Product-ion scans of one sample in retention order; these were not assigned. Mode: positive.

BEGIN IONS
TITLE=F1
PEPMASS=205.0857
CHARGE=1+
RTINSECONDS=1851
95.9396 20
110.8860 22
145.9825 39
146.9120 61
159.9981 100
162.1275 53
179.9884 22
END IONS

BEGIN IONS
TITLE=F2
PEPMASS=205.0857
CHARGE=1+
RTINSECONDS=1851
123.1377 2
145.1417 3
146.8987 46
148.0822 5
149.0457 100
150.0052 8
161.1714 5
187.2073 15
188.0935 5
END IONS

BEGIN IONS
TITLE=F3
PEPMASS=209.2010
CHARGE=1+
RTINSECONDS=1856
100.1315 15
110.1466 3
126.1264 6
136.0215 5
139.1011 90
149.0325 100
150.1711 2
151.1131 4
153.1014 8
162.9964 3
166.1090 1
167.0455 43
182.1667 66
183.0211 1
191.0233 97
END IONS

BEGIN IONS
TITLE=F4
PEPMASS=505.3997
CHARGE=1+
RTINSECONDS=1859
123.1325 6
179.1373 5
198.0391 10
211.0340 14
254.9790 12
329.3369 9
338.1834 5
339.1224 6
344.3300 6
355.0073 17
367.2184 5
369.0502 9
371.2877 22
378.9691 14
386.7836 9
420.1544 21
421.2423 9
423.1176 25
423.9282 25
429.9289 8
431.1126 8
432.3463 5
437.0289 31
438.0149 21
445.1442 9
446.9219 100
448.1261 26
463.2579 22
468.4218 9
469.5600 10
470.4659 9
486.3380 6
487.3755 42
488.4783 25
496.7103 8
497.4832 6
END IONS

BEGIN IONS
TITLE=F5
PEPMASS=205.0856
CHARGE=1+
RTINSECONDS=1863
102.9121 29
145.9832 63
146.9124 78
159.9978 100
162.1277 38
198.0153 31
END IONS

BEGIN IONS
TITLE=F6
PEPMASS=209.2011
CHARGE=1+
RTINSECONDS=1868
59.0775 4
122.1034 2
135.1033 3
136.1113 2
139.1282 94
139.9006 2
149.0291 89
151.1673 4
167.1225 51
191.0107 100
192.1552 8
END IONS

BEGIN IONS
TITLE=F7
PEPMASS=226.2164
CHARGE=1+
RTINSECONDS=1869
86.1207 100
126.0763 6
139.0809 3
155.1826 18
156.0002 7
159.0898 16
166.1016 47
167.1971 33
169.0707 6
170.1653 6
181.8335 4
184.2075 9
191.2460 2
194.2279 3
208.2082 42
209.2263 20
END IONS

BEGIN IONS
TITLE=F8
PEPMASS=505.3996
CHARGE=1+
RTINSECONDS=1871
194.1488 7
211.1153 7
220.9913 16
240.9071 16
249.3099 8
255.1251 13
302.2149 8
318.0878 7
329.1346 39
343.3186 8
347.3647 10
355.0635 23
363.1371 10
368.9815 51
371.1086 9
381.0708 6
387.1431 10
388.2456 8
397.0478 7
406.3662 8
413.4164 10
417.2835 13
421.1474 11
423.1715 16
430.0706 10
437.0367 57
437.8526 20
445.2410 9
447.0860 100
448.0466 19
463.1561 87
464.4758 15
469.4550 20
487.3043 77
488.4644 49
496.9826 14
END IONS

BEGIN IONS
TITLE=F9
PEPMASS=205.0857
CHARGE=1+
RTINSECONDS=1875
145.9827 75
146.9122 42
159.9979 100
162.1279 33
205.0894 60
END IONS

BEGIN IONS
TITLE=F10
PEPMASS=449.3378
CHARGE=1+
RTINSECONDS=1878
85.0588 25
86.0780 16
100.1222 13
141.0663 93
143.0974 25
149.0591 13
255.0685 7
285.0187 12
289.1278 34
290.2512 100
291.0899 84
307.1889 11
308.2353 46
309.1378 50
312.9683 17
322.9641 16
339.2581 7
343.1722 13
351.0472 8
364.0081 11
365.0040 14
366.9673 18
368.0486 9
372.9311 9
380.8951 53
382.0549 8
389.0918 27
390.1101 17
391.0684 23
392.1638 18
393.2603 12
404.9426 20
413.2618 20
431.2979 51
432.0975 9
433.0196 9
END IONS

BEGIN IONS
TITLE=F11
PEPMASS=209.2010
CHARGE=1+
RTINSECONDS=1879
83.0141 1
96.0805 1
100.1360 13
110.1199 4
124.1355 4
126.1108 6
135.1176 2
136.0957 4
139.0428 77
148.9576 89
149.9600 4
151.1013 2
152.1819 6
153.1803 8
165.9388 1
166.9831 68
168.1797 1
173.0139 2
181.1964 6
191.0361 100
192.2363 5
206.1871 4
END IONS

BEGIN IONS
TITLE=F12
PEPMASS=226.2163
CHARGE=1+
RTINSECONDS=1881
58.0450 1
71.0431 2
72.0918 88
85.0337 1
97.1247 1
124.0307 1
126.1527 17
134.9166 2
137.1392 4
138.1751 3
140.1695 55
144.9471 2
149.1141 1
150.1646 3
152.1356 2
155.1736 34
155.9387 2
159.0332 9
162.0916 5
166.1262 100
168.1644 28
169.1833 4
170.1375 1
180.1505 3
184.0980 13
184.9438 2
194.0773 4
197.2474 3
198.0710 1
199.2534 4
208.1200 61
209.2624 29
END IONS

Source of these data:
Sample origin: Homo sapiens
Acquired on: LTQ Orbitrap Velos
Sample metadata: time: 24 h post infection; treatment: mock infection; method: positive ion mode lipidomics, LC-MS/MS; strain: Huh7 cell line; material: cultured cells (lipid extract)
Title: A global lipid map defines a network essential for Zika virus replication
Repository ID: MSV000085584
